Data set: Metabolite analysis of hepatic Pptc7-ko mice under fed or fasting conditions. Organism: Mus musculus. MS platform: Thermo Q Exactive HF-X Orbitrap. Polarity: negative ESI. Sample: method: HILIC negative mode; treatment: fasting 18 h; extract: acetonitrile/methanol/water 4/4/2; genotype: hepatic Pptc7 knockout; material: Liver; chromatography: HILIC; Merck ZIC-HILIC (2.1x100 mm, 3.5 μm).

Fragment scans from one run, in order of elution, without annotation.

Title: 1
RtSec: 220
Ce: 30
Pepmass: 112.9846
msms:
- [68.9947, 100]
- [112.9846, 9]

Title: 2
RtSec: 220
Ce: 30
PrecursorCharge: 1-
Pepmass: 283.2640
msms:
- [282.9574, 1]
- [283.1100, 2]
- [283.2641, 100]

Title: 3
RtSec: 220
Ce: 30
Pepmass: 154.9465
msms:
- [59.0127, 100]
- [154.9465, 29]

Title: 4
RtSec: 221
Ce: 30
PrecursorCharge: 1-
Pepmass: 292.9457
msms:
- [232.9245, 16]
- [274.8810, 100]

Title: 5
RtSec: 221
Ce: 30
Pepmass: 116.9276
msms:
- [59.0127, 2]
- [71.0491, 2]
- [73.0284, 2]
- [99.9248, 10]
- [116.9276, 100]

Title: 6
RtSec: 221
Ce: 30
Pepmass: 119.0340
msms:
- [58.9595, 9]
- [59.0127, 14]
- [79.9563, 100]
- [99.0795, 11]

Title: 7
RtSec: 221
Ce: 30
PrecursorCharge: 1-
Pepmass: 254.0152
msms:
- [61.9872, 100]
- [74.0236, 3]
- [172.0971, 9]

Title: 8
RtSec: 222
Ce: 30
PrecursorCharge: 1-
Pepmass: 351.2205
msms:
- [137.0347, 14]
- [255.2327, 100]
- [269.2126, 4]
- [269.2482, 5]
- [273.1947, 36]
- [274.8811, 5]
- [292.8911, 4]
- [332.8440, 9]
- [351.2172, 32]

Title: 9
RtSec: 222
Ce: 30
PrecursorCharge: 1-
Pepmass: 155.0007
msms:
- [59.0127, 100]

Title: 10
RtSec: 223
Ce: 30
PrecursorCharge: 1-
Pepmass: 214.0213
msms:
- [61.9872, 100]
- [74.0236, 6]
- [151.0252, 61]

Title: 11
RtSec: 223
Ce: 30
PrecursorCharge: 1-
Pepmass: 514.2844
msms:
- [514.2842, 100]

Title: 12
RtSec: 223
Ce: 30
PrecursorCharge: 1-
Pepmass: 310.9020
msms:
- [274.8808, 100]
- [292.8914, 58]

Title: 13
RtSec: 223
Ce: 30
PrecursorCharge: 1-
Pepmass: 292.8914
msms:
- [232.9244, 17]
- [274.8808, 100]
- [292.8914, 24]

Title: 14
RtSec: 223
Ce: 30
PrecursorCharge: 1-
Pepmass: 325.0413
msms:
- [151.0252, 100]

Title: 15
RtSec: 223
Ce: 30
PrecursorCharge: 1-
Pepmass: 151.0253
msms:
- [108.0193, 13]
- [151.0253, 100]

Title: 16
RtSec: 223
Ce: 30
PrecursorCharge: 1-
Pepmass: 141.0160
msms:
- [59.0128, 100]
- [75.9121, 4]
- [96.9591, 19]
- [141.0198, 40]

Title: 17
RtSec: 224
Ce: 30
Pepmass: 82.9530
msms:
- [66.9581, 4]
- [82.9531, 100]

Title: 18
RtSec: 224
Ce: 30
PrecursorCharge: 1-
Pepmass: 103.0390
msms:
- [57.0335, 85]
- [101.0234, 3]
- [103.0390, 100]

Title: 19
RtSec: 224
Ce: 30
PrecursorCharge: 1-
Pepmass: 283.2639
msms:
- [282.9557, 1]
- [283.1105, 1]
- [283.2641, 100]

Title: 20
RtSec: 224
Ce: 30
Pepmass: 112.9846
msms:
- [68.9946, 100]
- [112.9844, 8]

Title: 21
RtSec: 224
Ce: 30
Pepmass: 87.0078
msms:
- [58.0900, 3]
- [59.0127, 4]
- [87.0077, 100]

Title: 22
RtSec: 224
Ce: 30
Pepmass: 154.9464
msms:
- [59.0127, 100]
- [154.9465, 24]

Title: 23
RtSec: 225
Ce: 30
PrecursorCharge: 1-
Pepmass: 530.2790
msms:
- [80.0381, 5]
- [87.0860, 6]
- [122.9749, 12]
- [146.9648, 7]
- [151.0257, 13]
- [160.1084, 5]
- [336.9462, 5]
- [337.0004, 6]
- [439.3234, 6]
- [512.7830, 8]
- [530.2798, 100]

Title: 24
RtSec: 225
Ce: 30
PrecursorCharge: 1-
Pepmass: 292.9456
msms:
- [232.9244, 16]
- [274.8809, 100]

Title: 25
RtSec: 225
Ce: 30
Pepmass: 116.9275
msms:
- [59.0127, 2]
- [71.0492, 2]
- [73.0284, 3]
- [99.9248, 10]
- [116.9276, 100]

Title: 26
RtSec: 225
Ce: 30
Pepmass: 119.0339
msms:
- [59.0127, 17]
- [66.9867, 16]
- [79.9563, 100]
- [101.9230, 19]

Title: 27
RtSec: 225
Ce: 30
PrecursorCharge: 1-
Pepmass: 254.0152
msms:
- [61.9872, 100]
- [172.0972, 8]

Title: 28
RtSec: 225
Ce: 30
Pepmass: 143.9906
msms:
- [52.0487, 5]
- [60.0000, 6]
- [61.9872, 100]
- [69.0878, 5]

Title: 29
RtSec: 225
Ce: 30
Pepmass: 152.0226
msms:
- [108.0193, 22]
- [109.0163, 15]
- [109.0226, 62]
- [152.0230, 100]

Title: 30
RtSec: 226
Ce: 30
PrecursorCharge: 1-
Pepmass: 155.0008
msms:
- [59.0127, 100]

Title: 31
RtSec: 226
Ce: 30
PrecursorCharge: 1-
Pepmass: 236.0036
msms:
- [59.0127, 4]
- [61.9872, 33]
- [151.0253, 100]

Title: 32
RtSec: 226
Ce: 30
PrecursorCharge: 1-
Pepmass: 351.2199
msms:
- [137.0347, 14]
- [255.2327, 100]
- [269.2118, 3]
- [269.2482, 5]
- [273.1948, 41]
- [274.8806, 7]
- [292.8916, 6]
- [332.8442, 9]
- [351.2167, 29]

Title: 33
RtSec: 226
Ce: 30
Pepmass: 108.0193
msms:
- [65.9972, 1]
- [108.0193, 100]

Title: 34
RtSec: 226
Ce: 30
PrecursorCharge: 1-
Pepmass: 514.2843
msms:
- [513.5231, 1]
- [514.2842, 100]

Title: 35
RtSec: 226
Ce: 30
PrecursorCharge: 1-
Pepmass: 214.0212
msms:
- [61.9873, 100]
- [74.0237, 4]
- [151.0253, 66]

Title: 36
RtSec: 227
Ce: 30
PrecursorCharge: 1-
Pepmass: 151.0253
msms:
- [108.0193, 14]
- [151.0253, 100]

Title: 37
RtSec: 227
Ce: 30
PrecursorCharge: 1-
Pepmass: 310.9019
msms:
- [274.8808, 100]
- [292.8913, 55]

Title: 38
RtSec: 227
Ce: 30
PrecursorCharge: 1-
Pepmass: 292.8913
msms:
- [232.9243, 16]
- [274.8808, 100]
- [292.8913, 25]

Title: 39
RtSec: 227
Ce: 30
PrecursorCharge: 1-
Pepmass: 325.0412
msms:
- [151.0252, 100]

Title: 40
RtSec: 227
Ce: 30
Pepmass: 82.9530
msms:
- [66.9581, 4]
- [82.9531, 100]

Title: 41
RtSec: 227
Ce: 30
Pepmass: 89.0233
msms:
- [53.0613, 1]
- [62.0025, 1]
- [71.0127, 2]
- [74.9797, 1]
- [87.0078, 2]
- [89.0234, 100]

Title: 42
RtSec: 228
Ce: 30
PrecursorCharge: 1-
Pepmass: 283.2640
msms:
- [282.9514, 1]
- [283.1103, 1]
- [283.2641, 100]

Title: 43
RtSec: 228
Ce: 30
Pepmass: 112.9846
msms:
- [68.9947, 100]
- [112.9846, 8]

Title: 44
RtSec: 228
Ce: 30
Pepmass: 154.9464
msms:
- [59.0128, 100]
- [154.9465, 21]

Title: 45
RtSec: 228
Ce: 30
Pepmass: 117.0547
msms:
- [59.0128, 14]
- [71.0492, 16]
- [73.0284, 26]
- [99.9248, 100]

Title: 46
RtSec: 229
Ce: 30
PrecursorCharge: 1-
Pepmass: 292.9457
msms:
- [232.9244, 16]
- [274.8809, 100]

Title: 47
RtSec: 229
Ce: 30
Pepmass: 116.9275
msms:
- [59.0127, 1]
- [71.0491, 2]
- [73.0284, 3]
- [99.9248, 11]
- [116.9276, 100]

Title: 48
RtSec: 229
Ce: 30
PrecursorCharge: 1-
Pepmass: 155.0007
msms:
- [59.0127, 100]

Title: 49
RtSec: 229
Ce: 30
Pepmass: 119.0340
msms:
- [59.0125, 16]
- [79.9562, 100]
- [89.0012, 12]
- [101.9230, 15]
- [110.9034, 12]

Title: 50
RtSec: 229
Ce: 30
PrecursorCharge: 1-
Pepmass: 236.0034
msms:
- [61.9872, 30]
- [151.0252, 100]

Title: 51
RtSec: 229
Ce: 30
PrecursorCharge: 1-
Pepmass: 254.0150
msms:
- [61.9873, 100]
- [172.0970, 5]

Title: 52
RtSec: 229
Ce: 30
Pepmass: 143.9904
msms:
- [56.9338, 5]
- [61.9872, 100]
- [110.9860, 6]

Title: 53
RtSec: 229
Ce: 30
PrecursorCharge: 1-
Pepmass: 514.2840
msms:
- [513.5241, 1]
- [514.2843, 100]

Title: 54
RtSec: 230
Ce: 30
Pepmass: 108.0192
msms:
- [107.9466, 2]
- [108.0193, 100]
- [108.0443, 1]
- [108.0902, 1]
- [108.0947, 1]

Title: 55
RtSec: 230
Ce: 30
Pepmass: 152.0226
msms:
- [108.0193, 20]
- [109.0162, 14]
- [109.0226, 59]
- [152.0229, 100]

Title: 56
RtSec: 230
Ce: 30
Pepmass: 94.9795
msms:
- [76.9689, 100]
- [79.9563, 9]
- [94.9797, 71]

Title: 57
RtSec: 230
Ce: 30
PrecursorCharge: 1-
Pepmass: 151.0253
msms:
- [108.0193, 13]
- [151.0253, 100]

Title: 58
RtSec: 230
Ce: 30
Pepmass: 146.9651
msms:
- [61.9872, 100]
- [146.9646, 4]

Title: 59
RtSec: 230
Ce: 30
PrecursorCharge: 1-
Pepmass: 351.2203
msms:
- [137.0346, 23]
- [151.0250, 4]
- [176.9285, 4]
- [194.9392, 4]
- [255.2327, 100]
- [269.2121, 6]
- [273.1946, 51]
- [274.8806, 6]
- [292.8915, 6]
- [332.8445, 9]
- [351.2170, 32]

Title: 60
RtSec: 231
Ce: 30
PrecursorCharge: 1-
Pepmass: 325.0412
msms:
- [151.0254, 100]
